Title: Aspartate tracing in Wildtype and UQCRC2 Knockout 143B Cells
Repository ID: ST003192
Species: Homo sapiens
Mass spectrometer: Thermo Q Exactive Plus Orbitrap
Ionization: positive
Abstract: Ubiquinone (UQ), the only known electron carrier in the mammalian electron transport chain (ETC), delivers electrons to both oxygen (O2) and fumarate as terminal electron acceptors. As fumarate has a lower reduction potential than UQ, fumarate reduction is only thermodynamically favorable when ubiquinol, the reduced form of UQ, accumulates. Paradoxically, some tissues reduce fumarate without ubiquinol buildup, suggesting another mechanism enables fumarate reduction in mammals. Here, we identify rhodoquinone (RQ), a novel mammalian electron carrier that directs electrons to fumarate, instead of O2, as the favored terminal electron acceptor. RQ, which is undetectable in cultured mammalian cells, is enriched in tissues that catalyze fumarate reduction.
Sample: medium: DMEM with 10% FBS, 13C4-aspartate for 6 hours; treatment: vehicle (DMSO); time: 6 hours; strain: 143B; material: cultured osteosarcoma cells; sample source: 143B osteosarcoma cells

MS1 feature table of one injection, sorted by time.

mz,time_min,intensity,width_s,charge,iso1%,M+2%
135.117,7.50,3.4e4,20,-,-,-
414.127,7.50,3.1e4,9,-,-,-
241.216,7.50,3.0e4,26,-,-,-
140.071,7.50,2.9e4,10,-,-,-
157.170,7.50,2.3e4,15,-,-,-
243.185,7.53,1.9e5,6,-,-,-
203.052,7.53,1.1e5,17,-,-,-
235.205,7.53,4.8e4,122,-,-,-
384.150,7.53,4.5e4,22,-,-,-
177.001,7.53,4.1e4,15,-,-,-
186.076,7.53,4.1e4,12,-,-,-
122.097,7.53,3.9e4,42,-,-,-
206.154,7.53,3.7e4,15,-,-,-
405.199,7.53,3.2e4,20,-,-,-
220.206,7.53,3.2e4,15,-,-,-
272.147,7.53,2.7e4,12,-,-,-
157.079,7.55,2.7e5,7,-,-,-
216.157,7.55,1.2e5,25,-,-,-
227.154,7.55,3.3e4,20,-,-,-
99.092,7.55,2.7e4,12,-,-,-
422.105,7.58,6.4e4,19,-,-,-
168.077,7.58,5.1e4,33,-,-,-
393.297,7.58,5.1e4,58,-,-,-
217.107,7.58,5.1e4,39,-,-,-
133.105,7.58,3.1e4,7,-,-,-
215.128,7.58,2.8e4,22,-,-,-
406.131,7.60,2.1e5,20,1,17,-
269.039,7.60,1.2e5,17,-,-,-
133.101,7.60,1.1e5,126,-,-,-
184.169,7.60,7.6e4,207,-,-,-
282.279,7.60,5.1e4,61,-,-,-
194.102,7.60,4.8e4,25,-,-,-
291.021,7.60,4.7e4,12,-,-,-
209.154,7.60,4.3e4,17,-,-,-
364.227,7.60,4.0e4,12,-,-,-
184.133,7.60,3.8e4,45,-,-,-
147.055,7.60,3.5e4,34,-,-,-
267.144,7.60,3.5e4,35,-,-,-
165.102,7.60,3.1e4,19,-,-,-
110.097,7.60,3.0e4,13,-,-,-
127.075,7.60,2.9e4,15,-,-,-
229.170,7.62,8.6e4,16,-,-,-
260.193,7.62,5.5e4,54,-,-,-
177.127,7.62,3.9e4,20,-,-,-
173.021,7.62,3.6e4,12,-,-,-
332.185,7.62,3.1e4,9,-,-,-
277.089,7.65,2.6e5,20,1,10,-
243.185,7.65,2.0e5,6,1,27,-
185.111,7.65,1.6e5,7,-,-,-
133.076,7.65,9.3e4,15,-,-,-
212.033,7.65,5.7e4,35,-,-,-
109.065,7.65,3.8e4,32,-,-,-
155.070,7.65,3.1e4,15,-,-,-
488.177,7.65,3.1e4,16,-,-,-
151.112,7.67,3.8e4,45,-,-,-
173.156,7.67,3.8e4,31,-,-,-
136.084,7.67,3.1e4,20,-,-,-
74.095,7.70,6.7e4,17,-,-,-
300.165,7.70,6.2e4,22,-,-,-
420.331,7.70,4.7e4,29,-,-,-
97.040,7.70,3.9e4,39,-,-,-
213.112,7.70,3.7e4,17,-,-,-
221.117,7.70,3.4e4,10,-,-,-
312.362,7.70,2.8e4,13,-,-,-
128.954,7.72,1.3e5,39,-,-,-
74.099,7.72,6.7e4,15,-,-,-
293.063,7.72,6.6e4,17,-,-,-
214.180,7.72,2.9e4,13,-,-,-
226.216,7.72,2.8e4,16,-,-,-
216.123,7.75,3.4e4,16,-,-,-
117.091,7.75,2.6e4,9,-,-,-
103.087,7.75,2.5e4,10,-,-,-
260.171,7.77,9.8e4,19,-,-,-
322.106,7.77,4.1e4,17,-,-,-
358.233,7.77,3.6e4,17,-,-,-
185.082,7.77,3.4e4,12,-,-,-
309.041,7.77,3.4e4,10,-,-,-
227.154,7.77,2.7e4,13,-,-,-
214.253,7.77,2.6e4,12,-,-,-
178.159,7.77,2.6e4,12,-,-,-
88.079,7.79,7.5e4,16,-,-,-
246.082,7.79,6.2e4,12,-,-,-
214.159,7.79,2.6e4,15,-,-,-
253.216,7.82,6.2e4,348,-,-,-
229.235,7.82,5.2e4,121,-,-,-
388.253,7.82,5.0e4,36,-,-,-
488.394,7.82,3.8e4,25,-,-,-
432.280,7.82,3.6e4,26,-,-,-
391.283,7.82,3.1e4,29,-,-,-
157.079,7.84,2.3e5,6,-,-,-
196.073,7.84,8.1e4,30,-,-,-
90.055,7.84,5.7e4,23,-,-,-
186.149,7.84,4.3e4,83,-,-,-
204.138,7.84,4.0e4,76,-,-,-
199.096,7.84,3.3e4,15,-,-,-
458.383,7.84,2.9e4,17,-,-,-
183.186,7.87,1.4e5,13,-,-,-
141.006,7.87,1.1e5,12,-,-,-
292.035,7.87,6.8e4,7,-,-,-
174.957,7.87,6.3e4,12,-,-,-
339.264,7.87,4.5e4,16,-,-,-
126.128,7.87,3.8e4,35,-,-,-
114.066,7.87,3.8e4,19,-,-,-
230.113,7.87,3.6e4,9,-,-,-
192.175,7.87,3.4e4,12,-,-,-
173.074,7.87,3.4e4,31,-,-,-
202.122,7.87,3.3e4,13,-,-,-
247.140,7.89,1.0e5,15,-,-,-
187.096,7.89,6.6e4,215,-,-,-
187.108,7.89,5.4e4,13,-,-,-
143.004,7.89,4.8e4,9,-,-,-
241.032,7.89,4.7e4,6,-,-,-
188.107,7.89,4.5e4,51,-,-,-
371.100,7.89,4.0e4,9,-,-,-
127.112,7.89,3.8e4,9,-,-,-
134.081,7.92,5.9e4,19,-,-,-
171.143,7.92,4.7e4,7,-,-,-
201.112,7.92,4.0e4,38,-,-,-
121.029,7.92,3.4e4,25,-,-,-
349.117,7.94,2.5e5,22,1,18,-
275.134,7.94,2.2e5,23,-,-,-
212.087,7.94,1.8e5,9,-,-,-
146.081,7.94,1.6e5,25,-,-,-
612.181,7.94,5.2e4,54,-,-,-
137.071,7.94,4.3e4,57,-,-,-
212.164,7.94,3.6e4,33,-,-,-
101.071,7.94,3.2e4,12,-,-,-
114.055,7.96,1.1e5,19,-,-,-
161.092,7.96,8.7e4,13,-,-,-
263.074,7.96,6.4e4,12,-,-,-
375.198,7.99,7.7e4,6,-,-,-
164.029,8.01,2.3e5,22,-,-,-
279.101,8.01,1.3e5,134,-,-,-
157.097,8.04,2.5e5,32,-,-,-
274.092,8.06,1.5e5,13,-,-,-
246.087,8.06,1.5e5,22,-,-,-
258.160,8.06,1.2e5,6,-,-,-
88.112,8.06,7.4e4,149,-,-,-
183.074,8.06,5.7e4,10,-,-,-
318.077,8.08,2.2e5,16,-,-,-
433.087,8.08,1.6e5,10,-,-,-
666.130,8.08,1.4e5,16,-,-,-
385.153,8.11,2.6e5,16,-,-,-
523.198,8.11,1.9e5,10,-,-,-
211.962,8.11,1.3e5,20,-,-,-
575.156,8.11,1.2e5,13,-,-,-
261.604,8.13,2.4e5,13,-,-,-
574.128,8.13,2.0e5,11,-,-,-
71.073,8.13,1.9e5,7,-,-,-
221.018,8.13,1.8e5,19,-,-,-
344.072,8.13,1.1e5,13,-,-,-
499.056,8.16,2.2e5,9,-,-,-
573.158,8.16,2.1e5,16,-,-,-
501.054,8.16,1.6e5,20,-,-,-
338.050,8.16,1.3e5,23,-,-,-
172.112,8.16,1.2e5,19,-,-,-
105.104,8.16,9.3e4,13,-,-,-
121.063,8.16,7.3e4,16,-,-,-
374.638,8.18,1.5e5,13,-,-,-
446.053,8.18,1.4e5,19,-,-,-
497.059,8.18,1.2e5,10,-,-,-
389.179,8.20,2.1e5,9,-,-,-
398.645,8.20,1.5e5,13,-,-,-
713.065,8.20,1.4e5,19,-,-,-
100.076,8.20,1.3e5,17,-,-,-
71.073,8.20,1.2e5,6,-,-,-
185.101,8.20,1.2e5,9,-,-,-
316.056,8.23,2.0e5,22,-,-,-
711.068,8.23,1.4e5,17,-,-,-
103.059,8.25,2.2e5,20,-,-,-
715.062,8.25,1.6e5,16,-,-,-
127.087,8.25,9.3e4,33,-,-,-
101.108,8.27,1.2e5,27,-,-,-
183.074,8.27,6.8e4,16,-,-,-
109.065,8.27,5.2e4,11,-,-,-
686.097,8.30,2.7e5,16,1,41,-
335.094,8.30,1.6e5,6,-,-,-
114.055,8.30,1.6e5,7,-,-,-
215.158,8.30,1.0e5,16,-,-,-
446.158,8.30,1.0e5,10,-,-,-
193.133,8.30,8.8e4,10,-,-,-
389.345,8.30,7.8e4,30,-,-,-
73.029,8.30,7.5e4,24,-,-,-
87.092,8.30,7.1e4,9,-,-,-
212.084,8.32,2.2e5,11,-,-,-
237.163,8.32,1.1e5,23,-,-,-
524.057,8.32,1.1e5,10,-,-,-
168.069,8.32,8.7e4,10,-,-,-
163.075,8.32,8.3e4,9,-,-,-
128.107,8.32,6.4e4,11,-,-,-
180.102,8.32,6.3e4,6,-,-,-
73.790,8.35,1.7e5,10,-,-,-
194.077,8.35,1.3e5,6,-,-,-
240.143,8.35,1.0e5,11,-,-,-
271.143,8.35,9.4e4,24,-,-,-
215.094,8.35,9.1e4,19,-,-,-
175.096,8.35,8.1e4,12,-,-,-
116.062,8.35,6.0e4,7,-,-,-
542.068,8.37,2.8e5,13,-,-,-
136.062,8.37,2.2e5,11,-,-,-
428.036,8.37,1.3e5,10,-,-,-
381.145,8.37,1.1e5,10,-,-,-
192.039,8.37,1.1e5,10,-,-,-
445.164,8.37,9.6e4,14,-,-,-
155.106,8.37,8.7e4,12,-,-,-
190.107,8.39,1.1e5,7,-,-,-
125.107,8.39,1.0e5,29,-,-,-
138.091,8.39,9.5e4,29,-,-,-
139.050,8.39,8.1e4,11,-,-,-
205.086,8.42,1.2e5,34,-,-,-
128.071,8.42,9.7e4,19,-,-,-
251.054,8.42,8.9e4,11,-,-,-
130.064,8.44,2.5e5,20,-,-,-
147.017,8.44,2.5e5,17,-,-,-
191.040,8.44,2.3e5,10,-,-,-
225.053,8.44,2.0e5,20,-,-,-
146.092,8.44,1.6e5,4,-,-,-
371.047,8.44,1.6e5,10,-,-,-
358.065,8.44,1.2e5,10,-,-,-
191.164,8.44,1.1e5,29,-,-,-
832.154,8.44,9.7e4,7,-,-,-
88.112,8.44,7.0e4,33,-,-,-
495.133,8.47,2.0e5,11,-,-,-
86.049,8.47,1.3e5,17,-,-,-
107.049,8.47,1.1e5,33,-,-,-
84.037,8.47,1.1e5,17,-,-,-
131.070,8.47,1.0e5,32,-,-,-
235.080,8.47,7.9e4,11,-,-,-
147.135,8.49,2.6e5,20,-,-,-
210.072,8.49,2.3e5,21,-,-,-
461.183,8.49,1.9e5,10,-,-,-
272.171,8.49,1.4e5,19,-,-,-
200.201,8.49,8.7e4,30,-,-,-
132.050,8.49,7.9e4,13,-,-,-
423.182,8.49,7.7e4,9,-,-,-
147.019,8.51,2.7e5,19,-,-,-
244.165,8.51,2.0e5,21,-,-,-
136.112,8.51,1.1e5,34,-,-,-
156.991,8.51,9.8e4,24,-,-,-
105.070,8.51,8.1e4,33,-,-,-
315.126,8.51,7.6e4,9,-,-,-
102.068,8.51,6.8e4,13,-,-,-
440.129,8.54,1.8e5,10,-,-,-
95.013,8.54,1.7e5,14,-,-,-
97.076,8.54,1.0e5,36,-,-,-
146.165,8.54,8.9e4,23,-,-,-
284.170,8.54,8.9e4,24,-,-,-
85.052,8.54,8.2e4,13,-,-,-
169.986,8.56,1.5e5,10,-,-,-
328.010,8.56,1.3e5,10,-,-,-
172.133,8.56,1.3e5,31,-,-,-
193.133,8.56,1.1e5,16,-,-,-
105.045,8.56,1.0e5,6,-,-,-
172.146,8.56,1.0e5,29,-,-,-
164.107,8.56,8.9e4,16,-,-,-
260.193,8.56,8.3e4,11,-,-,-
85.042,8.59,2.4e5,16,-,-,-
146.092,8.59,2.1e5,14,-,-,-
419.074,8.59,1.3e5,7,-,-,-
150.084,8.59,1.2e5,10,-,-,-
272.090,8.59,1.1e5,7,-,-,-
124.112,8.59,1.0e5,13,-,-,-
164.067,8.59,9.6e4,24,-,-,-
107.061,8.59,9.0e4,19,-,-,-
278.065,8.59,9.0e4,10,-,-,-
398.032,8.59,9.0e4,9,-,-,-
92.017,8.59,8.3e4,10,-,-,-
381.078,8.59,7.1e4,11,-,-,-
128.143,8.59,6.5e4,13,-,-,-
253.216,8.59,5.8e4,14,-,-,-
198.185,8.59,5.6e4,10,-,-,-
147.090,8.61,2.2e5,10,-,-,-
130.061,8.61,2.2e5,19,-,-,-
114.111,8.61,1.3e5,34,-,-,-
215.158,8.61,1.0e5,13,-,-,-
219.185,8.61,8.1e4,29,-,-,-
244.022,8.61,7.8e4,17,-,-,-
180.067,8.61,7.1e4,11,-,-,-
522.119,8.63,2.0e5,7,-,-,-
93.045,8.63,1.4e5,29,-,-,-
134.045,8.63,1.1e5,11,-,-,-
148.004,8.63,1.0e5,13,-,-,-
146.081,8.63,7.4e4,19,-,-,-
116.107,8.63,7.1e4,14,-,-,-
291.253,8.63,5.9e4,9,-,-,-
286.237,8.66,1.5e5,33,-,-,-
333.176,8.66,1.4e5,11,-,-,-
683.133,8.66,9.0e4,7,-,-,-
157.074,8.66,8.1e4,29,-,-,-
168.138,8.66,7.0e4,11,-,-,-
169.086,8.66,6.8e4,6,-,-,-
182.009,8.66,5.2e4,10,-,-,-
256.263,8.66,4.3e4,7,-,-,-
133.086,8.68,1.6e5,34,-,-,-
117.102,8.68,1.2e5,39,-,-,-
297.242,8.68,1.2e5,40,-,-,-
233.077,8.68,7.2e4,7,-,-,-
149.060,8.70,1.3e5,34,-,-,-
108.012,8.70,1.3e5,13,-,-,-
455.074,8.70,1.3e5,7,-,-,-
227.114,8.70,1.2e5,10,-,-,-
125.038,8.70,1.0e5,31,-,-,-
97.065,8.70,9.4e4,33,-,-,-
235.129,8.70,8.6e4,7,-,-,-
272.185,8.70,7.5e4,9,-,-,-
111.055,8.73,1.4e5,19,-,-,-
112.087,8.73,1.1e5,30,-,-,-
144.065,8.73,1.1e5,14,-,-,-
109.101,8.73,1.1e5,42,-,-,-
256.175,8.73,6.4e4,7,-,-,-
215.094,8.73,5.5e4,9,-,-,-
519.178,8.75,2.4e5,11,-,-,-
87.044,8.75,2.1e5,20,-,-,-
251.069,8.75,1.3e5,11,-,-,-
314.268,8.75,1.1e5,33,-,-,-
130.123,8.75,9.5e4,11,-,-,-
142.032,8.75,9.4e4,7,-,-,-
158.081,8.75,9.4e4,11,-,-,-
283.175,8.75,9.3e4,9,-,-,-
168.123,8.75,8.0e4,11,-,-,-
615.174,8.78,2.3e5,10,-,-,-
616.173,8.78,1.8e5,7,-,-,-
72.045,8.78,1.3e5,21,-,-,-
364.010,8.78,9.1e4,7,-,-,-
241.154,8.78,9.0e4,17,-,-,-
330.062,8.78,8.0e4,9,-,-,-
291.064,8.80,1.8e5,10,-,-,-
196.126,8.80,1.4e5,33,-,-,-
163.075,8.80,1.3e5,9,-,-,-
116.062,8.80,9.2e4,13,-,-,-
162.022,8.82,2.5e5,16,-,-,-
83.050,8.87,1.4e5,17,-,-,-
91.784,8.89,1.8e5,14,-,-,-
265.080,8.89,1.6e5,13,-,-,-
149.067,8.94,1.5e5,11,-,-,-
592.161,8.97,2.2e5,9,-,-,-
132.057,8.97,1.8e5,13,-,-,-
85.029,8.99,2.6e5,14,-,-,-
79.042,8.99,1.5e5,16,-,-,-
286.591,9.01,2.8e5,16,-,-,-
91.029,9.01,1.1e5,35,-,-,-
149.057,9.04,2.4e5,14,-,-,-
428.108,9.04,2.3e5,21,-,-,-
263.054,9.04,2.2e5,31,-,-,-
124.041,9.04,1.1e5,7,-,-,-
387.045,9.06,1.7e5,9,-,-,-
153.077,9.06,1.7e5,10,-,-,-
351.033,9.08,1.8e5,7,-,-,-
264.047,9.08,1.8e5,36,-,-,-
284.032,9.08,1.2e5,9,-,-,-
124.112,9.08,6.3e4,36,-,-,-
500.148,9.08,5.9e4,6,-,-,-
263.049,9.11,1.7e5,16,-,-,-
114.055,9.11,1.4e5,16,-,-,-
250.093,9.11,1.3e5,16,-,-,-
337.017,9.11,1.3e5,10,-,-,-
214.058,9.11,9.7e4,9,-,-,-
133.097,9.11,7.2e4,9,-,-,-
198.085,9.13,2.5e5,7,-,-,-
115.087,9.13,1.9e5,14,-,-,-
118.061,9.13,1.5e5,14,-,-,-
346.047,9.13,1.4e5,13,-,-,-
212.084,9.13,1.4e5,13,-,-,-
156.050,9.13,5.3e4,12,-,-,-
116.071,9.16,2.2e5,16,-,-,-
303.067,9.16,2.0e5,7,-,-,-
271.103,9.16,1.1e5,12,-,-,-
218.150,9.16,7.4e4,9,-,-,-
246.156,9.16,7.3e4,7,-,-,-
373.030,9.16,5.9e4,9,-,-,-
473.138,9.16,5.2e4,6,-,-,-
101.108,9.16,4.1e4,9,-,-,-
144.065,9.18,2.1e5,26,-,-,-
139.988,9.18,2.0e5,26,-,-,-
340.027,9.18,1.8e5,16,-,-,-
93.045,9.18,1.1e5,19,-,-,-
188.996,9.18,7.2e4,13,-,-,-
190.011,9.18,7.2e4,12,-,-,-
200.143,9.18,5.1e4,240,-,-,-
417.091,9.18,4.3e4,7,-,-,-
187.001,9.20,1.9e5,16,-,-,-
214.099,9.20,1.7e5,52,-,-,-
323.002,9.20,1.4e5,10,-,-,-
327.015,9.20,1.3e5,10,-,-,-
289.051,9.20,1.2e5,7,-,-,-
111.075,9.20,1.1e5,36,-,-,-
339.080,9.20,1.0e5,7,-,-,-
139.050,9.20,9.8e4,55,-,-,-
157.097,9.20,8.5e4,33,-,-,-
141.983,9.20,7.7e4,22,-,-,-
324.997,9.20,6.6e4,6,-,-,-
149.081,9.20,5.9e4,14,-,-,-
213.112,9.20,5.2e4,17,-,-,-
127.075,9.20,4.9e4,14,-,-,-
181.059,9.20,3.7e4,7,-,-,-
120.048,9.23,1.4e5,13,-,-,-
230.991,9.23,1.1e5,14,-,-,-
76.031,9.23,8.5e4,13,-,-,-
293.065,9.23,7.2e4,9,-,-,-
178.009,9.23,5.4e4,9,-,-,-
